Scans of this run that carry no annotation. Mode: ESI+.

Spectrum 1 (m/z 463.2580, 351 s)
#mz  rel_int
135.0843  999
445.2251  853
112.1174  803
381.6900  653
207.0667  592
446.2276  561
349.2339  500
200.0586  469
265.1556  465
365.1430  446

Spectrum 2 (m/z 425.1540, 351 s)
#mz  rel_int
287.1489  999
407.2538  149
244.1402  128
407.2088  124
288.1441  122
125.1041  119
252.1916  117
408.2391  117
112.1098  117
212.1749  116

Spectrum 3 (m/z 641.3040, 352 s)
#mz  rel_int
398.1926  999
216.1384  324
244.1356  324
217.1202  308
265.1548  293
399.1931  186
131.0486  89
380.1802  64
131.0551  47
248.1281  46

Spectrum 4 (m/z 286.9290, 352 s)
#mz  rel_int
98.9856  999
125.0009  163
62.9991  116
160.9788  76

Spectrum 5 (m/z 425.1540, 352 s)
#mz  rel_int
287.1468  999
354.1856  415
408.2187  258
120.0797  234
355.2571  224
112.1122  217
193.0862  211
389.7020  211
236.1451  195
367.2089  195

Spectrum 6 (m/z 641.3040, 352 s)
#mz  rel_int
398.1961  999
216.1398  334
244.1342  303
265.1598  230
217.1197  200
131.0495  136
399.1996  123
161.0588  94
641.3005  78
352.1913  76

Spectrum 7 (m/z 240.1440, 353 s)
#mz  rel_int
210.1286  999
224.1440  231
225.1485  222
211.1339  139
225.1584  100
196.1128  45

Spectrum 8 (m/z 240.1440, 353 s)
#mz  rel_int
210.1291  999
225.1513  195
224.1428  174
211.1320  163
196.1156  87
197.1207  45

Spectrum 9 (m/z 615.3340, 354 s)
#mz  rel_int
144.0740  999
89.0604  690
377.1643  422
122.0644  416
607.8557  410
597.3807  404
586.3420  381
449.2387  357
535.2200  345
114.0899  340

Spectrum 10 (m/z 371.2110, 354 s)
#mz  rel_int
105.0371  999
289.1560  992
318.2961  959
290.1171  500
100.1145  454
207.0730  427
227.1690  427
203.0795  401
328.2397  394
283.0659  381

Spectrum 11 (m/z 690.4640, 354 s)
#mz  rel_int
426.2944  999
301.0799  954
672.9036  795
633.2607  772
496.2091  715
163.1219  625
261.2332  590
470.3037  568
681.8054  534
597.5604  500

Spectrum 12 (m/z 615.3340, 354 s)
#mz  rel_int
615.3402  999
562.2947  163
380.1597  161
606.2554  158
241.1803  156
440.1899  153
314.1207  143
491.6565  141
100.1160  136
151.1189  131

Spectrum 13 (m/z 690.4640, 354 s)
#mz  rel_int
498.2690  999
592.3016  889
681.3310  876
155.0695  794
533.2951  794
536.3085  794
199.1095  780
673.4507  780
660.8245  753
672.2576  753

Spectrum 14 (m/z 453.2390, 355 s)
#mz  rel_int
453.2405  999
112.1140  269
393.2122  146
435.2045  143
436.2264  141
241.1567  134
100.1140  126
297.0929  103
291.0921  100
109.0740  98

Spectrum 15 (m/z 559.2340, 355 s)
#mz  rel_int
113.0807  999
89.0672  843
525.3311  734
205.1133  673
519.2870  581
462.3458  571
523.3723  550
349.1963  544
112.1140  540
216.1351  540

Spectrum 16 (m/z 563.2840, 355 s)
#mz  rel_int
112.1117  999
374.1886  807
275.0987  687
321.1695  656
545.2607  656
438.7513  615
379.2103  599
368.1591  559
475.1785  512
184.1405  510

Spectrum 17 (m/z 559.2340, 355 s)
#mz  rel_int
247.1762  999
229.0612  832
409.2312  797
541.2350  785
537.7104  749
517.3742  726
195.1535  678
371.2571  642
541.3180  642
313.1160  630

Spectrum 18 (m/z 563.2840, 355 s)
#mz  rel_int
513.2689  999
546.3432  993
434.2276  869
515.7611  830
546.3111  784
414.2560  739
120.0880  714
177.0996  701
180.1439  701
546.3699  701

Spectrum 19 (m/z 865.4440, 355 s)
#mz  rel_int
865.4489  999
713.4120  104
731.8782  103
72.0861  101
824.8865  88
328.8065  78
252.0965  76
716.2966  69
540.7817  62
257.1678  51

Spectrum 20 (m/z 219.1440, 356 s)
#mz  rel_int
203.1414  999
121.1015  640
133.1032  638
131.0876  481
107.0881  465
203.1503  438
91.0560  436
119.0879  433
93.0704  417
105.0711  392

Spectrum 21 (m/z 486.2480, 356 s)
#mz  rel_int
256.0657  999
404.1991  901
468.2972  764
123.0699  744
143.0756  607
387.2747  568
326.0969  558
353.0935  558
186.0918  500
131.0510  480

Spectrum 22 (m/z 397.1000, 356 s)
#mz  rel_int
149.0233  999
112.1140  703
225.1085  527
129.0530  522
112.1201  422
147.1254  370
150.0972  343
114.0909  277
147.0503  277
183.0802  268

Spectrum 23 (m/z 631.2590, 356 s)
#mz  rel_int
505.6736  999
468.2220  626
153.1047  455
405.6994  423
112.1135  405
230.1552  405
208.1366  398
603.2701  392
259.1144  386
560.2125  386

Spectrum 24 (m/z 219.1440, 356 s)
#mz  rel_int
203.1508  999
91.0555  622
119.0894  414
159.1227  404
203.1385  393
107.0863  379
133.1011  329
105.0688  303
188.1176  282
135.1230  275

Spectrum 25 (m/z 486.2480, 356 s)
#mz  rel_int
292.2595  999
381.6670  847
419.2470  818
138.1011  742
469.2787  695
199.1722  685
133.0860  657
469.3344  600
281.1704  590
388.2060  567

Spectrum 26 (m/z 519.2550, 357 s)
#mz  rel_int
287.1091  999
229.0780  604
112.1175  492
386.1440  492
442.2331  369
199.0725  358
229.0710  353
133.0860  264
207.0777  255
431.4580  255

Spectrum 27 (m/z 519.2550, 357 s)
#mz  rel_int
457.8653  999
502.2046  663
488.2390  599
359.1794  503
405.2429  503
394.7076  496
287.1059  488
417.1085  480
501.3227  480
260.1209  456

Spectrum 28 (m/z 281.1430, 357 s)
#mz  rel_int
137.1004  999
137.0933  408
245.1594  182
264.1798  167
125.0968  165
161.0958  163
127.1119  163
174.1119  160
264.1975  158
121.0634  155

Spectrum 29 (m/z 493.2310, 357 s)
#mz  rel_int
493.2309  999
370.6587  286
112.1149  201
437.2193  196
356.6873  193
181.0951  185
440.1349  162
181.1429  159
475.2074  150
433.3102  148

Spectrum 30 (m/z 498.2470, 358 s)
#mz  rel_int
395.1869  999
413.1964  561
109.0662  424
315.1610  354
165.0878  259
153.0568  245
167.0710  239
247.0960  191
259.1313  184
427.2098  180

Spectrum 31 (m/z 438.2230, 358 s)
#mz  rel_int
420.2324  999
438.2231  932
112.1127  917
421.2273  904
261.1602  875
112.1180  712
293.1903  600
421.3232  575
325.2214  517
313.2278  453

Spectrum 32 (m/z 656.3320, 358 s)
#mz  rel_int
330.1921  999
336.1135  972
363.8328  891
639.3433  866
532.9614  824
626.3607  742
654.5837  729
476.2471  702
265.1208  675
614.3513  661

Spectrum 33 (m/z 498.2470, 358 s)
#mz  rel_int
395.1874  999
413.1958  392
165.0910  366
167.0723  308
315.1594  306
396.1893  297
109.0660  200
113.0610  135
427.2196  133
259.1382  127

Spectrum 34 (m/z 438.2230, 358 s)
#mz  rel_int
112.1155  999
107.0888  518
145.1150  406
255.1386  402
421.1990  397
304.1263  392
229.1872  363
165.1329  305
402.3160  305
179.1267  286

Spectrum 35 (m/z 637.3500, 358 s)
#mz  rel_int
494.7613  999
560.3105  941
461.2574  815
112.1193  669
407.2229  650
568.1691  640
346.1810  582
232.1402  534
131.0912  524
173.0636  524

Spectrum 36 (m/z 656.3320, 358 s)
#mz  rel_int
410.1506  999
638.7807  743
296.1431  670
100.1119  658
296.1306  633
566.4982  633
465.2304  621
557.2343  609
393.7093  585
537.7258  585

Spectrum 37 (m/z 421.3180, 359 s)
#mz  rel_int
149.0237  999
112.1138  996
159.1174  962
207.0661  936
187.1511  881
119.0862  740
163.1531  699
215.1866  613
421.3190  612
147.1176  516

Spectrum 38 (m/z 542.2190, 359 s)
#mz  rel_int
357.0717  999
173.1398  883
99.0499  727
265.1449  679
534.8160  669
139.1141  640
201.1636  640
525.3148  631
414.2685  624
123.1188  621

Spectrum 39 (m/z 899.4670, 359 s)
#mz  rel_int
421.3470  999
543.3691  933
525.3520  813
526.3644  549
439.3542  382
543.3876  311
525.3715  294
163.0617  283
403.3386  267
422.3558  267

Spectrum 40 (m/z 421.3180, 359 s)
#mz  rel_int
207.0668  999
175.1515  854
147.1182  696
112.1126  673
215.1780  535
404.2109  479
161.1380  437
149.0230  412
105.0697  376
121.1007  370

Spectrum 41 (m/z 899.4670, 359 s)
#mz  rel_int
525.3577  999
421.3491  917
543.3743  899
525.3749  512
507.3407  315
439.3545  287
422.3496  280
544.3698  260
421.3634  205
649.3175  192

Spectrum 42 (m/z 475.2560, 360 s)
#mz  rel_int
112.1179  999
356.2492  609
459.2234  602
439.2704  581
349.1835  560
457.3343  519
246.1522  503
393.2117  496
215.1488  467
261.1315  439

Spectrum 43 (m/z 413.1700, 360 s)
#mz  rel_int
165.0919  999
293.2138  937
153.0563  622
278.1820  521
151.1134  488
118.0577  419
147.0847  392
286.1888  358
109.0655  324
133.0722  266

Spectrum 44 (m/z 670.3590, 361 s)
#mz  rel_int
574.9205  999

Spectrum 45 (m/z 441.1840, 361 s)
#mz  rel_int
112.1129  999
267.1190  120
211.0999  100
295.2300  87
197.0843  77
211.0884  66
253.1052  51
277.2283  50
313.2422  47
267.1295  45

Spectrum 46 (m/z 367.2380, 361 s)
#mz  rel_int
117.0940  999
166.1145  872
119.0608  853
196.0849  718
254.1146  718
112.1110  703
59.0493  699
309.1728  623
294.1718  621
327.1213  508

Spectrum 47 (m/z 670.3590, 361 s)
#mz  rel_int
111.0818  999
586.3286  786

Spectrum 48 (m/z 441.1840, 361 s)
#mz  rel_int
112.1125  999
253.1077  89
267.1157  73
245.1470  60
424.2888  59
197.0811  57
295.2288  45
267.1260  44
211.0914  42
231.1300  41

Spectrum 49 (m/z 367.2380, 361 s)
#mz  rel_int
112.1117  999
107.0482  911
225.0934  900
236.1104  877
221.0639  844
117.0894  821
211.1012  810
323.1895  799
327.1187  799
91.0583  754

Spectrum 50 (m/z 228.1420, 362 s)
#mz  rel_int
185.1203  999
199.1347  625
213.1499  433
185.1299  419
200.1402  280
184.1210  247
171.1116  207
198.1315  206
184.1097  165
170.0983  164

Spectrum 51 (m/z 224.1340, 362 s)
#mz  rel_int
96.0816  999
178.1604  531
124.0755  143
209.1222  107
80.0530  105
97.9689  81
81.0582  75
208.1132  62
80.0486  49
97.0861  42

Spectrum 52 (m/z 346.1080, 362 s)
#mz  rel_int
305.1376  999
183.0892  489
329.1774  466
138.0995  453
319.1523  412
289.1574  392
264.2108  380
136.0780  360
207.0831  352
219.1887  340

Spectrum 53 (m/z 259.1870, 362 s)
#mz  rel_int
177.1392  999
150.1282  192
95.0624  174
178.1463  147
141.0719  87
214.2289  77
203.1655  67
188.1112  64
184.0920  54
230.0958  54

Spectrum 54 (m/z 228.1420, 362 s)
#mz  rel_int
171.1051  999
199.1379  886
185.1227  781
213.1503  324
185.1156  319
184.1122  213
198.1357  180
130.0305  154
186.1259  147
160.0394  140

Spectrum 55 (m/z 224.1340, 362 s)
#mz  rel_int
96.0818  999
178.1560  212
178.1687  187
124.0744  161
209.1224  103
208.1126  89
97.9710  64
195.1101  56
81.0522  54
81.0583  53

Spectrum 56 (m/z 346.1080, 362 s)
#mz  rel_int
305.1414  999
264.1365  188
210.0686  137
202.0927  119
97.0642  109
241.1020  93
236.1266  90
137.0393  88
301.1021  88
191.1236  85

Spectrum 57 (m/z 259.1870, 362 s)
#mz  rel_int
177.1414  999
88.0745  203
68.0479  198
133.0995  131
200.0932  118
148.1139  114
185.1238  107
212.1065  101
150.1338  95
204.1052  95

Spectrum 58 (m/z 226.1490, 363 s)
#mz  rel_int
93.0702  999
81.0699  659
91.0547  559
83.0844  547
107.0898  488
79.0592  482
95.0839  470
79.0521  454
95.0900  428
121.1015  405

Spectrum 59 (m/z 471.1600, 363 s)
#mz  rel_int
281.1026  999
299.1114  542
385.1490  477
367.1384  424
195.0643  260
213.0719  244
300.1138  102
112.1132  77
213.0851  69
386.1411  65

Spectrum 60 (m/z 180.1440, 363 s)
#mz  rel_int
96.0796  999
93.0716  807
79.0578  734
108.0837  702
77.0407  530
98.9612  502
95.0901  496
165.0681  459
79.0528  389
166.0728  362

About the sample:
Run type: blank
Data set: CoverCrop RootExudates LCMS/MS DDA
